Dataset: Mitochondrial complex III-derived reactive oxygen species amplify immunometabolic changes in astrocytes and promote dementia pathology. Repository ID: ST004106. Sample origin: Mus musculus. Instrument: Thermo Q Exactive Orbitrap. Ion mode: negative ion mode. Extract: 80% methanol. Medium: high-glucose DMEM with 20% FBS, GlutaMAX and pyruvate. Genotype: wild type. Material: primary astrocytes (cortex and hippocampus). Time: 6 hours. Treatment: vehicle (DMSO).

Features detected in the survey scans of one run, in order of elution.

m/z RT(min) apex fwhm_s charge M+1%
241.084 0.57 4.7e4 18 - -
137.083 0.57 4.5e4 13 - -
231.100 0.57 3.8e4 14 - -
206.104 0.57 3.5e4 9 - -
215.093 0.57 3.3e4 21 - -
121.041 0.60 1.8e5 25 - -
116.025 0.60 1.5e5 26 - -
144.041 0.60 7.5e4 32 - -
117.046 0.60 7.3e4 29 - -
164.046 0.60 6.7e4 21 - -
115.030 0.60 6.6e4 29 - -
230.104 0.60 6.2e4 14 - -
93.046 0.60 5.1e4 26 - -
150.031 0.60 4.6e4 28 - -
115.007 0.60 4.6e4 47 - -
330.919 0.64 5.2e4 66 - -
114.936 0.71 8.7e4 70 - -
198.954 0.75 2.8e4 64 - -
195.906 0.78 3.2e4 66 - -
316.890 0.80 3.3e4 58 - -
208.934 0.84 3.1e4 68 - -
246.057 1.00 3.5e4 66 - -
94.925 1.03 1.0e5 66 - -
180.926 1.12 3.9e4 61 - -
121.944 1.18 9.5e4 65 - -
198.892 1.18 2.8e4 61 - -
92.928 1.37 1.6e5 66 - -
117.004 1.37 4.6e4 70 - -
156.965 1.39 4.3e4 66 - -
199.007 1.39 3.5e4 62 - -
222.937 1.41 5.4e4 64 - -
121.041 1.41 4.2e4 11 - -
246.981 1.41 4.0e4 62 - -
119.947 1.46 2.7e5 65 - -
118.969 1.48 6.9e4 65 - -
159.015 1.52 8.3e4 69 - -
74.962 1.52 4.0e4 68 - -
204.970 1.55 6.4e4 64 - -
146.966 1.57 2.3e5 66 - -
112.922 1.57 4.3e4 29 - -
143.991 1.57 3.2e4 60 - -
116.972 1.59 2.1e5 65 - -
181.009 1.62 9.1e4 68 - -
121.041 1.68 5.0e4 71 - -
215.033 1.68 5.0e4 10 - -
845.532 1.70 9.1e4 9 1 49
107.036 1.70 7.0e4 11 - -
121.052 1.70 6.8e4 10 - -
795.518 1.70 6.4e4 9 1 46
163.062 1.70 6.1e4 7 - -
869.533 1.70 5.1e4 9 - -
841.503 1.70 4.3e4 9 - -
465.304 1.70 3.4e4 13 - -
871.546 1.70 3.2e4 5 - -
485.068 1.72 2.9e5 10 1 27
839.123 1.72 1.8e5 8 1 47
842.551 1.72 1.4e5 19 - -
557.108 1.72 1.3e5 8 1 32
797.112 1.72 1.0e5 8 1 61
843.516 1.72 9.8e4 9 1 43
703.552 1.72 8.7e4 14 1 41
817.502 1.72 8.5e4 10 1 46
867.521 1.72 6.9e4 6 - -
819.518 1.72 6.4e4 9 1 49
821.532 1.72 5.0e4 12 - -
713.130 1.72 3.9e4 7 - -
90.957 1.72 3.6e4 13 - -
655.421 1.72 3.6e4 6 - -
675.520 1.72 3.1e4 5 - -
213.015 1.72 2.9e4 11 - -
788.520 1.74 3.1e5 12 1 45
890.591 1.74 1.3e5 14 1 57
792.541 1.74 8.5e4 24 1 59
701.535 1.74 7.9e4 12 1 38
489.277 1.74 7.0e4 10 - -
297.047 1.74 5.5e4 14 - -
93.400 1.74 4.2e4 6 - -
760.492 1.74 3.7e4 6 - -
401.086 1.74 3.3e4 6 - -
153.868 1.74 3.1e4 10 - -
772.528 1.76 2.4e5 17 1 58
894.623 1.76 1.7e5 15 1 57
223.028 1.76 1.4e5 23 - -
868.569 1.76 1.1e5 18 1 56
240.059 1.76 7.8e4 20 - -
433.140 1.76 6.8e4 13 - -
87.843 1.76 3.3e4 5 - -
762.506 1.78 3.0e5 20 1 50
313.078 1.78 2.8e5 15 - -
746.513 1.78 2.3e5 18 1 71
774.543 1.78 2.0e5 17 - -
892.607 1.78 2.0e5 15 1 60
845.610 1.78 1.9e5 19 - -
776.557 1.78 1.3e5 15 1 51
852.611 1.78 1.0e5 17 1 47
824.581 1.78 9.7e4 13 1 50
843.555 1.78 8.9e4 12 1 83
854.589 1.78 8.8e4 17 1 57
421.226 1.78 8.7e4 11 - -
850.596 1.78 7.7e4 18 1 66
862.560 1.78 6.4e4 12 1 58
816.533 1.78 6.0e4 15 - -
96.291 1.78 5.4e4 9 - -
871.586 1.78 5.1e4 20 - -
596.526 1.78 5.1e4 11 - -
714.507 1.78 4.9e4 13 - -
830.590 1.78 4.7e4 14 - -
916.606 1.78 4.7e4 8 - -
461.107 1.78 4.5e4 7 - -
695.312 1.78 4.5e4 11 - -
718.314 1.78 3.9e4 9 - -
846.584 1.78 3.7e4 19 - -
802.560 1.78 3.5e4 11 - -
96.403 1.78 2.8e4 7 - -
738.508 1.80 2.0e5 20 1 54
820.566 1.80 1.7e5 25 1 56
287.142 1.80 1.1e5 14 2 45
465.289 1.80 1.0e5 13 - -
742.539 1.80 1.0e5 15 1 49
814.560 1.80 8.0e4 13 - -
852.575 1.80 7.9e4 14 1 58
90.958 1.80 7.2e4 17 - -
826.595 1.80 6.9e4 11 1 64
826.560 1.80 6.6e4 11 - -
828.572 1.80 3.3e4 8 - -
96.515 1.80 3.2e4 8 - -
722.513 1.82 3.6e5 21 1 56
136.891 1.82 1.6e5 68 - -
329.047 1.82 1.5e5 17 - -
272.119 1.82 1.3e5 14 - -
794.547 1.82 1.1e5 18 1 51
135.895 1.82 6.6e4 19 - -
166.040 1.82 6.2e4 17 - -
389.068 1.82 5.2e4 9 - -
844.606 1.84 3.9e5 18 - -
838.560 1.84 3.5e5 18 1 53
842.587 1.84 3.0e5 15 1 41
846.621 1.84 1.8e5 25 1 47
250.145 1.84 1.4e5 15 - -
388.155 1.84 1.3e5 14 - -
473.218 1.84 1.1e5 15 - -
280.135 1.84 1.0e5 11 - -
339.199 1.84 9.9e4 17 - -
775.547 1.84 9.1e4 17 - -
870.579 1.84 8.8e4 15 - -
343.170 1.84 6.9e4 14 - -
311.296 1.84 6.1e4 20 - -
274.131 1.84 5.3e4 9 - -
158.127 1.84 4.4e4 25 - -
91.069 1.84 3.8e4 14 - -
792.577 1.86 4.1e5 23 1 50
834.529 1.86 3.1e5 18 1 52
750.543 1.86 3.1e5 21 1 43
883.534 1.86 3.1e5 18 1 61
810.529 1.86 2.8e5 20 1 56
836.544 1.86 2.6e5 19 1 50
325.184 1.86 2.5e5 14 1 22
788.545 1.86 2.3e5 21 - -
186.113 1.86 2.2e5 15 - -
333.280 1.86 1.9e5 15 - -
857.518 1.86 1.6e5 15 - -
804.576 1.86 1.5e5 20 1 54
716.523 1.86 1.2e5 23 - -
445.199 1.86 8.2e4 14 - -
759.565 1.86 7.3e4 21 - -
314.078 1.86 6.6e4 18 - -
467.304 1.86 5.8e4 11 - -
467.265 1.86 5.2e4 12 - -
283.243 1.86 4.6e4 14 - -
279.163 1.86 4.1e4 6 - -
806.496 1.86 3.7e4 12 - -
70.565 1.86 3.3e4 5 - -
769.556 1.86 3.1e4 7 - -
73.250 1.86 3.1e4 5 - -
235.181 1.86 3.0e4 22 - -
311.168 1.88 3.6e5 13 1 17
309.280 1.88 2.6e5 15 1 22
205.159 1.88 9.8e4 18 - -
808.513 1.88 7.0e4 18 1 61
241.056 1.88 6.9e4 19 - -
356.263 1.88 4.9e4 15 - -
787.596 1.88 4.9e4 18 - -
72.985 1.88 3.9e4 5 - -
307.264 1.90 2.7e5 17 1 22
432.223 1.90 2.2e5 18 - -
297.153 1.90 1.9e5 11 - -
295.264 1.90 1.2e5 13 - -
233.154 1.90 1.2e5 31 - -
354.247 1.90 1.1e5 19 1 33
393.228 1.90 7.5e4 17 - -
764.549 1.90 7.1e4 17 - -
295.155 1.90 5.8e4 23 - -
832.512 1.90 5.1e4 19 - -
309.109 1.90 5.1e4 7 - -
315.075 1.90 5.0e4 13 - -
293.249 1.90 5.0e4 12 - -
832.606 1.90 4.8e4 25 - -
160.935 1.90 4.1e4 266 - -
70.314 1.90 3.2e4 11 - -
458.239 1.92 8.6e4 17 - -
